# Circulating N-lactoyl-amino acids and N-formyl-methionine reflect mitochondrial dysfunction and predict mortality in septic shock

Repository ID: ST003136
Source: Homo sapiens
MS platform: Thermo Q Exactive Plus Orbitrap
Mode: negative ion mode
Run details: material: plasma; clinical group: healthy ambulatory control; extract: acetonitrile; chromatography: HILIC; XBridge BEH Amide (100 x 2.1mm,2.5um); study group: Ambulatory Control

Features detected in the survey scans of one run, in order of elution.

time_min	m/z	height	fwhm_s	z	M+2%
6.97	293.135	8.6e4	10	-	-
6.97	137.036	8.1e4	43	-	-
6.97	299.156	7.7e4	11	-	-
6.97	343.973	3.6e4	14	-	-
6.99	296.038	2.5e5	17	-	-
6.99	203.068	7.2e4	22	-	-
6.99	343.978	2.8e4	8	-	-
7.01	100.986	3.0e5	246	-	-
7.01	200.945	5.4e4	67	-	-
7.01	145.014	5.3e4	120	-	-
7.01	141.012	5.0e4	9	-	-
7.03	92.035	6.0e5	496	-	-
7.03	135.030	4.3e5	127	-	-
7.03	103.004	9.8e4	126	-	-
7.03	253.032	4.1e4	12	-	-
7.03	136.040	3.3e4	115	-	-
7.06	143.916	1.2e5	55	-	-
7.06	307.151	1.2e5	11	-	-
7.06	313.172	1.0e5	10	-	-
7.06	141.013	4.6e4	59	-	-
7.06	74.007	4.1e4	10	-	-
7.06	240.015	4.1e4	12	-	-
7.06	177.040	3.7e4	282	-	-
7.08	120.012	3.5e5	13	-	-
7.08	119.976	1.8e5	14	-	-
7.08	122.976	1.2e5	16	-	-
7.08	151.985	7.9e4	12	-	-
7.08	300.991	7.8e4	19	-	-
7.08	82.954	5.9e4	65	-	-
7.08	382.994	3.3e4	16	-	-
7.08	276.973	2.8e4	17	-	-
7.10	260.999	2.9e5	19	1	11
7.12	343.002	6.6e4	28	-	-
7.12	140.012	2.9e4	74	-	-
7.14	163.025	1.6e5	131	-	-
7.14	137.987	2.9e4	26	-	-
7.16	164.978	3.9e4	71	-	-
7.19	131.046	7.5e4	48	-	-
7.21	104.036	8.2e4	85	-	-
7.21	142.996	7.4e4	77	-	-
7.21	202.120	5.1e4	12	-	-
7.21	144.976	4.3e4	75	-	-
7.23	107.046	9.1e4	89	-	-
7.23	368.059	3.9e4	13	-	-
7.23	141.023	3.9e4	42	-	-
7.29	116.973	1.1e5	64	-	-
7.29	221.053	4.5e4	72	-	-
7.32	114.980	6.2e4	305	-	-
7.32	127.051	3.8e4	62	-	-
7.34	149.046	2.9e4	121	-	-
7.36	302.147	2.8e4	9	-	-
7.38	140.962	2.8e4	50	-	-
7.40	182.032	3.1e5	102	-	-
7.40	116.960	3.3e4	199	-	-
7.45	204.971	1.6e5	66	-	-
7.45	305.023	1.1e5	68	-	-
7.45	131.035	7.6e4	76	-	-
7.45	295.005	5.3e4	70	-	-
7.45	215.033	5.0e4	59	-	-
7.47	167.021	1.3e5	106	-	-
7.47	270.943	4.7e4	61	-	-
7.47	274.141	3.8e4	11	-	-
7.47	384.951	3.0e4	64	-	-
7.49	246.981	3.0e5	68	-	-
7.49	328.985	1.3e5	66	-	-
7.49	182.989	5.3e4	71	-	-
7.49	101.981	3.1e4	66	-	-
7.51	302.948	5.4e4	66	-	-
7.53	204.913	2.8e4	63	-	-
7.60	223.020	1.6e5	76	-	-
7.60	201.136	1.5e5	13	1	-
7.60	286.974	1.0e5	64	-	-
7.60	410.988	6.8e4	63	-	-
7.60	368.976	6.0e4	61	-	-
7.60	352.946	3.4e4	64	-	-
7.62	220.945	8.7e4	68	-	-
7.62	344.958	6.0e4	64	-	-
7.62	183.016	5.4e4	105	-	-
7.62	196.984	5.0e4	77	-	-
7.62	387.027	4.5e4	69	-	-
7.62	360.990	3.1e4	61	-	-
7.62	182.013	3.1e4	70	-	-
7.62	450.979	2.9e4	56	-	-
7.64	116.929	6.7e5	37	-	-
7.64	146.966	1.1e5	79	-	-
7.64	426.961	3.4e4	61	-	-
7.67	263.013	1.6e5	66	-	-
7.67	278.987	3.1e4	69	-	-
7.69	181.010	6.0e5	74	-	-
7.69	364.961	1.1e5	49	-	-
7.69	345.015	1.0e5	64	-	-
7.69	446.965	4.5e4	47	-	-
7.69	139.026	4.2e4	114	-	-
7.69	143.991	3.8e4	50	-	-
7.86	118.970	3.3e4	60	-	-
7.89	262.955	1.1e5	66	-	-
7.89	380.935	5.6e4	41	-	-
7.89	180.952	3.3e4	66	-	-
7.91	282.958	2.0e5	52	-	-
7.91	298.932	8.4e4	45	-	-
7.91	200.986	4.9e4	66	-	-
7.93	200.955	5.2e4	47	-	-
8.00	187.120	1.6e5	13	1	-
8.04	277.090	1.8e5	17	1	-
8.04	213.086	8.6e4	44	-	-
8.04	397.048	4.0e4	13	-	-
8.04	479.052	2.9e4	6	-	-
8.04	441.096	2.9e4	14	-	-
8.06	337.111	1.9e5	17	1	-
8.06	305.048	1.5e5	29	-	-
8.06	451.201	1.0e5	11	1	-
8.06	419.114	8.2e4	16	-	-
8.06	327.176	8.0e4	10	-	-
8.06	178.060	7.0e4	12	-	-
8.06	359.093	6.6e4	16	-	-
8.06	173.098	4.2e4	14	-	-
8.06	391.041	3.8e4	19	-	-
8.06	413.023	3.1e4	21	-	-
8.08	195.086	3.2e5	15	1	-
8.08	375.067	1.0e5	16	-	-
8.08	156.078	9.7e4	15	-	-
8.08	258.082	8.0e4	12	-	-
8.10	369.198	3.2e5	11	1	-
8.10	347.216	1.2e5	11	1	-
8.10	174.102	1.0e5	15	-	-
8.10	231.063	5.3e4	15	-	-
8.10	521.328	4.7e4	10	-	-
8.10	467.175	4.6e4	12	-	-
8.10	171.075	4.5e4	21	-	-
8.10	184.995	3.0e4	25	-	-
8.10	385.173	2.8e4	11	-	-
8.12	195.051	5.7e5	123	1	-
8.12	293.063	2.5e5	17	1	-
8.12	271.082	1.6e5	17	-	-
8.12	489.157	3.9e4	11	-	-
8.12	317.046	3.4e4	29	-	-
8.14	189.125	1.5e5	11	-	-
8.14	173.113	3.8e4	14	-	-
8.14	197.093	3.7e4	20	-	-
8.14	353.085	3.1e4	17	-	-
8.14	153.031	2.9e4	516	-	-
8.16	136.033	6.7e5	35	-	-
8.16	341.192	1.8e5	11	1	-
8.16	293.176	1.5e5	242	1	-
8.16	114.020	1.4e5	521	-	-
8.16	118.051	9.6e4	30	-	-
8.16	155.046	6.2e4	106	-	-
8.16	355.208	5.1e4	9	-	-
8.16	423.195	4.9e4	10	-	-
8.16	331.100	3.6e4	14	-	-
8.16	193.035	3.1e4	95	-	-
8.16	461.152	3.0e4	10	-	-
8.18	333.079	1.3e5	11	-	-
8.18	313.089	8.1e4	15	-	-
8.18	230.076	7.4e4	14	-	-
8.18	325.162	6.6e4	14	-	-
8.18	331.182	5.9e4	12	-	-
8.18	327.201	4.1e4	12	-	-
8.18	199.106	4.0e4	11	-	-
8.18	281.110	3.5e4	7	-	-
8.18	115.921	3.4e4	23	-	-
8.18	361.111	3.3e4	14	-	-
8.18	132.080	3.0e4	20	-	-
8.18	398.124	2.9e4	22	-	-
8.20	313.186	1.3e5	14	1	-
8.20	267.094	5.5e4	17	-	-
8.20	279.073	4.2e4	10	-	-
8.20	229.081	4.0e4	16	-	-
8.20	203.057	3.5e4	19	-	-
8.22	319.064	5.6e5	15	1	6
8.22	227.101	2.3e5	26	1	-
8.22	185.091	1.6e5	16	-	-
8.22	265.057	1.3e5	17	-	-
8.22	145.094	7.4e4	6	-	-
8.22	131.035	7.3e4	294	-	-
8.22	145.093	7.0e4	11	-	-
8.22	241.117	5.9e4	14	-	-
8.22	145.156	4.8e4	10	-	-
8.22	186.077	4.0e4	31	-	-
8.24	99.009	4.8e4	463	-	-
8.24	309.105	3.4e4	19	-	-
8.24	411.043	3.1e4	266	-	-
8.24	251.042	2.9e4	31	-	-
8.26	347.060	5.6e4	21	-	-
8.26	115.015	3.8e4	454	-	-
8.28	299.170	5.2e4	20	-	-
8.45	136.033	5.4e5	101	-	-
8.50	191.011	6.0e4	34	-	-
8.56	173.130	7.5e4	12	-	-
8.58	118.952	4.3e4	189	-	-
8.84	191.011	1.2e5	23	-	-
8.86	205.035	4.6e4	76	-	-
8.91	465.990	4.6e4	58	-	-
8.91	590.004	3.3e4	67	-	-
8.93	193.024	2.3e5	84	-	-
8.93	191.029	1.3e5	83	-	-
8.93	190.932	7.5e4	37	-	-
8.93	165.019	4.9e4	437	-	-
8.95	191.032	4.8e4	63	-	-
8.97	346.000	1.8e5	54	-	-
